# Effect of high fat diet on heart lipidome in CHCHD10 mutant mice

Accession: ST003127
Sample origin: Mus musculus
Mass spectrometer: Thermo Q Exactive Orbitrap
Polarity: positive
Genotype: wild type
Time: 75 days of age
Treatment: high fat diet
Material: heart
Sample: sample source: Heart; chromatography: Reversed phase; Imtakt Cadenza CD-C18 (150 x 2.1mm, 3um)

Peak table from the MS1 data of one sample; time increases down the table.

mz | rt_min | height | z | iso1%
885.5458 | 17.04 | 2.4e6 | - | -
772.5209 | 17.04 | 7.9e5 | - | -
846.5978 | 17.10 | 2.5e6 | 1 | 60
835.5267 | 17.10 | 1.7e6 | - | -
700.2319 | 17.12 | 2.3e6 | 1 | 46
826.5591 | 17.14 | 5.1e6 | 1 | 65
770.5640 | 17.14 | 7.0e5 | - | -
785.6469 | 17.16 | 3.3e6 | - | -
771.5140 | 17.16 | 3.2e6 | - | -
834.5252 | 17.16 | 2.5e6 | - | -
841.5707 | 17.16 | 1.2e6 | - | -
822.5418 | 17.18 | 3.4e6 | 1 | 56
909.5435 | 17.18 | 1.7e6 | 1 | 59
804.5488 | 17.18 | 1.7e6 | - | -
860.5424 | 17.18 | 1.0e6 | - | -
532.4100 | 17.18 | 7.6e5 | - | -
907.5942 | 17.20 | 1.2e6 | - | -
706.5411 | 17.20 | 7.2e5 | - | -
727.5735 | 17.21 | 1.6e6 | - | -
734.5607 | 17.23 | 9.7e5 | - | -
1089.7509 | 17.23 | 7.0e5 | - | -
724.5277 | 17.25 | 3.0e6 | 1 | 51
805.5520 | 17.25 | 1.1e6 | - | -
710.5128 | 17.25 | 1.1e6 | - | -
391.2836 | 17.25 | 9.2e5 | - | -
856.5817 | 17.25 | 8.3e5 | - | -
672.5409 | 17.25 | 5.9e5 | - | -
641.3033 | 17.25 | 5.9e5 | - | -
599.5032 | 17.27 | 5.2e6 | 1 | 39
814.5702 | 17.27 | 4.4e6 | 1 | 60
774.5435 | 17.27 | 9.8e5 | - | -
821.5496 | 17.29 | 2.0e6 | - | -
690.5077 | 17.29 | 1.6e6 | - | -
810.5200 | 17.29 | 1.6e6 | - | -
778.4757 | 17.29 | 9.7e5 | - | -
846.5410 | 17.29 | 9.5e5 | - | -
862.6205 | 17.29 | 8.0e5 | - | -
841.6410 | 17.31 | 8.4e5 | - | -
690.5418 | 17.33 | 2.9e6 | 1 | 48
668.6191 | 17.33 | 1.3e6 | - | -
669.6219 | 17.33 | 9.3e5 | - | -
698.5105 | 17.33 | 5.7e5 | - | -
830.5671 | 17.35 | 6.2e6 | 1 | 61
860.6154 | 17.35 | 5.8e6 | 1 | 67
820.5467 | 17.35 | 4.2e6 | - | -
700.5717 | 17.35 | 2.4e6 | 1 | 54
847.5433 | 17.35 | 9.7e5 | - | -
805.4958 | 17.35 | 9.5e5 | - | -
682.5602 | 17.37 | 1.0e6 | - | -
749.6156 | 17.39 | 5.4e6 | 1 | 56
603.5094 | 17.39 | 5.5e5 | - | -
930.6048 | 17.41 | 4.0e6 | 1 | 70
653.5500 | 17.41 | 2.5e6 | - | -
804.4927 | 17.41 | 2.0e6 | - | -
654.5516 | 17.41 | 1.9e6 | - | -
686.5546 | 17.41 | 1.6e6 | - | -
778.5347 | 17.41 | 1.6e6 | 1 | 62
853.6434 | 17.41 | 8.9e5 | - | -
867.6555 | 17.43 | 1.7e6 | 1 | 67
499.5209 | 17.43 | 1.0e6 | - | -
913.5755 | 17.44 | 2.2e6 | 1 | 64
651.5335 | 17.44 | 1.1e6 | - | -
739.5724 | 17.44 | 8.2e5 | - | -
775.5925 | 17.46 | 3.5e6 | 1 | 50
850.5571 | 17.46 | 1.9e6 | 1 | 58
745.5582 | 17.46 | 1.2e6 | - | -
731.6039 | 17.46 | 1.1e6 | - | -
385.3461 | 17.46 | 7.1e5 | - | -
751.6002 | 17.48 | 1.3e6 | - | -
749.5785 | 17.48 | 1.2e6 | - | -
666.5294 | 17.48 | 1.0e6 | - | -
716.5550 | 17.50 | 3.1e6 | - | -
767.5043 | 17.50 | 1.8e6 | - | -
804.5274 | 17.50 | 1.0e6 | - | -
927.5338 | 17.50 | 4.0e5 | - | -
911.5607 | 17.52 | 4.5e6 | 1 | 55
766.6313 | 17.52 | 2.8e6 | - | -
554.4778 | 17.52 | 6.9e5 | - | -
797.5273 | 17.54 | 2.7e6 | 1 | 34
576.5709 | 17.54 | 1.1e6 | 1 | 50
823.5429 | 17.54 | 6.7e5 | - | -
804.5873 | 17.56 | 5.0e6 | 1 | 55
814.5723 | 17.56 | 3.7e6 | 1 | 44
818.5677 | 17.56 | 2.3e6 | - | -
868.6047 | 17.56 | 1.1e6 | - | -
341.3047 | 17.56 | 7.5e5 | - | -
792.6655 | 17.58 | 2.1e6 | 1 | 47
856.5688 | 17.58 | 1.0e6 | 1 | 56
999.2886 | 17.58 | 8.4e5 | - | -
771.5703 | 17.58 | 7.0e5 | - | -
845.6223 | 17.58 | 5.7e5 | - | -
738.5044 | 17.60 | 4.3e6 | 1 | 46
371.3152 | 17.60 | 3.7e6 | - | -
774.5898 | 17.60 | 3.1e6 | - | -
1191.7715 | 17.60 | 1.5e6 | 1 | 56
918.6866 | 17.60 | 1.2e6 | 1 | 49
817.6417 | 17.60 | 9.0e5 | 1 | 69
864.5711 | 17.60 | 7.4e5 | - | -
754.4787 | 17.60 | 6.9e5 | - | -
848.6139 | 17.60 | 5.9e5 | - | -
888.6356 | 17.60 | 5.5e5 | - | -
586.4378 | 17.62 | 1.1e6 | - | -
641.5497 | 17.62 | 9.6e5 | 1 | 30
918.6062 | 17.62 | 8.8e5 | 1 | 69
575.5035 | 17.64 | 5.5e6 | 1 | 37
692.5585 | 17.64 | 5.5e6 | 1 | 48
687.5588 | 17.64 | 9.8e5 | - | -
762.5428 | 17.64 | 9.0e5 | - | -
587.4414 | 17.64 | 7.4e5 | - | -
786.4817 | 17.66 | 3.6e6 | 1 | 53
822.5656 | 17.66 | 1.0e6 | - | -
849.6468 | 17.67 | 4.4e6 | 1 | 77
508.2819 | 17.67 | 3.2e6 | 1 | 30
749.4737 | 17.67 | 2.6e6 | - | -
364.2606 | 17.67 | 1.9e6 | - | -
518.4930 | 17.69 | 4.8e6 | 1 | 44
385.2733 | 17.69 | 3.3e6 | 1 | 30
886.6305 | 17.69 | 2.9e6 | 1 | 78
536.5036 | 17.69 | 2.8e6 | 1 | 47
749.5864 | 17.69 | 1.9e6 | - | -
749.4395 | 17.69 | 1.8e6 | - | -
804.5527 | 17.69 | 1.8e6 | - | -
882.5836 | 17.69 | 8.4e5 | - | -
654.5523 | 17.69 | 8.3e5 | - | -
388.3420 | 17.69 | 6.7e5 | - | -
601.5191 | 17.71 | 6.0e6 | 1 | 43
526.2926 | 17.71 | 2.8e6 | 1 | 40
780.4914 | 17.71 | 1.0e6 | 1 | 29
843.6569 | 17.71 | 9.7e5 | - | -
807.6361 | 17.73 | 3.3e6 | - | -
860.5418 | 17.73 | 1.3e6 | - | -
718.5727 | 17.75 | 4.4e6 | 1 | 46
531.4073 | 17.75 | 2.1e6 | - | -
875.6615 | 17.75 | 1.9e6 | 1 | 72
805.6428 | 17.75 | 1.3e6 | - | -
920.6013 | 17.75 | 1.1e6 | 1 | 84
730.5160 | 17.75 | 1.1e6 | - | -
756.5282 | 17.75 | 5.5e5 | - | -
633.5228 | 17.77 | 3.0e6 | 1 | 51
429.3726 | 17.77 | 7.5e5 | - | -
812.5018 | 17.79 | 2.5e6 | 1 | 42
808.6411 | 17.79 | 1.5e6 | 1 | 52
852.5751 | 17.79 | 6.5e5 | - | -
743.5053 | 17.79 | 4.5e5 | - | -
954.6073 | 17.81 | 2.9e6 | 1 | 57
390.2767 | 17.81 | 7.5e5 | - | -
764.5541 | 17.83 | 1.1e6 | - | -
780.6335 | 17.85 | 1.1e6 | - | -
833.5865 | 17.87 | 2.1e6 | - | -
915.5979 | 17.90 | 5.7e6 | 1 | 54
591.5334 | 17.90 | 3.4e6 | 1 | 58
625.5194 | 17.96 | 1.5e6 | - | -
924.5981 | 17.98 | 6.3e6 | 1 | 57
656.5697 | 17.98 | 4.7e6 | 1 | 26
835.4497 | 17.98 | 2.3e6 | - | -
858.5863 | 18.00 | 5.0e6 | - | -
800.5557 | 18.00 | 3.8e6 | 1 | 44
692.5239 | 18.02 | 2.2e6 | - | -
601.5176 | 18.02 | 1.3e6 | - | -
570.5474 | 18.04 | 3.8e6 | 1 | 33
710.5593 | 18.06 | 6.1e6 | - | -
872.5530 | 18.06 | 5.2e6 | 1 | 58
651.5340 | 18.06 | 1.4e6 | - | -
717.5894 | 18.06 | 1.1e6 | - | -
780.5902 | 18.08 | 2.1e6 | 1 | 55
797.5851 | 18.08 | 1.2e6 | - | -
791.5769 | 18.08 | 1.2e6 | - | -
628.5387 | 18.08 | 1.0e6 | - | -
733.5466 | 18.10 | 2.8e6 | - | -
807.5714 | 18.10 | 1.2e6 | - | -
892.6557 | 18.10 | 8.6e5 | - | -
796.5261 | 18.10 | 8.6e5 | - | -
580.4940 | 18.10 | 8.0e5 | - | -
770.5105 | 18.11 | 1.3e6 | - | -
806.6047 | 18.13 | 4.4e6 | 1 | 63
825.6460 | 18.15 | 1.5e6 | 1 | 57
762.4825 | 18.15 | 1.4e6 | - | -
730.5395 | 18.15 | 9.7e5 | - | -
388.3415 | 18.15 | 8.3e5 | - | -
862.6308 | 18.17 | 5.0e6 | 1 | 53
484.2814 | 18.17 | 1.8e6 | - | -
502.2924 | 18.17 | 1.3e6 | - | -
896.5988 | 18.17 | 1.3e6 | - | -
364.2606 | 18.17 | 1.3e6 | - | -
547.3991 | 18.17 | 1.0e6 | - | -
851.6629 | 18.17 | 1.0e6 | - | -
746.5667 | 18.17 | 7.6e5 | - | -
762.5397 | 18.19 | 3.6e6 | 1 | 50
583.5078 | 18.19 | 3.3e6 | 1 | 56
780.5531 | 18.19 | 3.2e6 | 1 | 56
848.6125 | 18.19 | 1.2e6 | - | -
361.2731 | 18.19 | 1.1e6 | - | -
890.6534 | 18.21 | 2.9e6 | - | -
788.5425 | 18.21 | 1.2e6 | - | -
391.2834 | 18.21 | 5.1e5 | - | -
609.5224 | 18.23 | 2.9e6 | - | -
930.6057 | 18.25 | 2.7e6 | - | -
530.5413 | 18.27 | 2.8e6 | - | -
780.5894 | 18.27 | 2.8e6 | - | -
798.5410 | 18.27 | 2.4e6 | 1 | 62
